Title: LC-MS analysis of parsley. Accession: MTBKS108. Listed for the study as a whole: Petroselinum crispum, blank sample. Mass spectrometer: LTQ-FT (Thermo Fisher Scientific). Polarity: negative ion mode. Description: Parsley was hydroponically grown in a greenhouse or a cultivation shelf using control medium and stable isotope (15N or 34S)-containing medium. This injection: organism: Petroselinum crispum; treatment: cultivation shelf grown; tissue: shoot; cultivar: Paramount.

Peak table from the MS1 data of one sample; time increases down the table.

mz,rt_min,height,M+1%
559.2237,29.96,1.1e4,-
727.1927,30.05,1.6e5,33
391.1606,30.05,8.4e4,-
421.0444,30.05,5.9e4,-
399.1508,30.05,1.5e4,-
1159.3161,30.05,1.1e4,-
863.2437,30.12,1.6e5,41
773.2171,30.12,1.6e5,31
711.2340,30.12,1.1e5,32
337.1500,30.12,8.1e4,16
449.1669,30.12,4.9e4,-
480.0758,30.12,2.3e4,-
561.0859,30.12,2.0e4,-
425.1297,30.12,1.7e4,-
739.2277,30.12,1.6e4,-
405.1769,30.12,1.0e4,-
783.2551,30.18,4.2e4,-
501.2181,30.18,4.0e4,-
609.2774,30.18,1.9e4,-
507.2071,30.25,8.6e4,29
453.1616,30.25,1.6e4,-
411.0235,30.25,1.6e4,-
352.1339,30.25,1.5e4,-
524.2051,30.25,1.2e4,-
533.1508,30.31,9.9e4,19
907.2682,30.31,4.1e4,-
392.1646,30.31,1.4e4,-
521.1537,30.37,7.7e4,-
469.1901,30.37,4.8e4,-
325.1501,30.37,4.6e4,-
293.1238,30.37,4.0e4,-
339.1297,30.37,1.7e4,-
315.0720,30.37,9.7e3,-
839.3180,30.43,8.4e4,-
525.2176,30.43,4.7e4,20
363.1658,30.43,3.4e4,-
705.2636,30.43,3.1e4,-
609.1636,30.43,2.7e4,-
345.1189,30.43,2.0e4,-
311.1346,30.43,2.0e4,-
407.1560,30.49,2.0e4,-
387.1130,30.49,1.1e4,-
775.3237,30.55,1.4e5,28
601.2115,30.55,2.9e4,-
377.1445,30.55,2.3e4,-
391.1235,30.55,1.9e4,-
526.1539,30.55,1.7e4,-
441.1623,30.55,1.3e4,-
761.3442,30.60,3.2e4,-
447.1281,30.60,2.1e4,-
411.0714,30.60,9.6e3,-
899.3029,30.67,1.3e5,42
713.2116,30.67,4.6e4,-
593.2306,30.67,3.5e4,-
757.3248,30.67,3.3e4,-
663.2158,30.67,3.2e4,-
591.2136,30.67,3.2e4,-
759.3289,30.67,3.1e4,-
546.1758,30.67,3.0e4,-
964.8371,30.67,2.9e4,-
614.1905,30.67,2.6e4,-
614.7434,30.67,2.4e4,-
750.2131,30.67,2.3e4,-
612.6510,30.67,2.2e4,-
677.0255,30.67,2.1e4,-
376.0960,30.67,2.0e4,-
451.2185,30.67,1.7e4,-
809.3280,30.67,1.3e4,-
527.1407,30.74,1.3e5,-
725.2487,30.74,6.6e4,-
367.1607,30.81,3.3e4,-
595.1854,30.81,2.2e4,-
480.1760,30.81,1.0e4,-
597.2016,30.87,1.8e4,-
847.2509,30.87,1.5e4,-
425.1286,30.87,1.4e4,-
610.5694,30.87,1.4e4,-
474.1468,30.91,4.6e4,-
815.3565,30.91,4.5e4,-
631.2089,30.91,4.2e4,-
763.2785,30.91,4.0e4,-
967.3989,30.91,3.4e4,-
543.1929,30.91,3.3e4,-
645.2620,30.91,3.0e4,-
562.0761,30.91,2.0e4,-
959.6897,30.91,1.9e4,-
747.0965,30.91,1.9e4,-
305.0881,30.91,1.7e4,-
1124.1351,30.91,1.5e4,-
545.1717,30.96,1.2e5,-
375.0929,30.96,1.1e5,-
873.2837,30.96,1.0e5,44
826.3170,30.96,7.4e4,-
861.2508,30.96,6.6e4,38
742.2437,30.96,6.1e4,-
329.0874,30.96,5.9e4,-
495.1113,30.96,3.7e4,-
705.2870,30.96,2.7e4,-
962.2589,30.96,2.5e4,-
723.2364,30.96,2.3e4,-
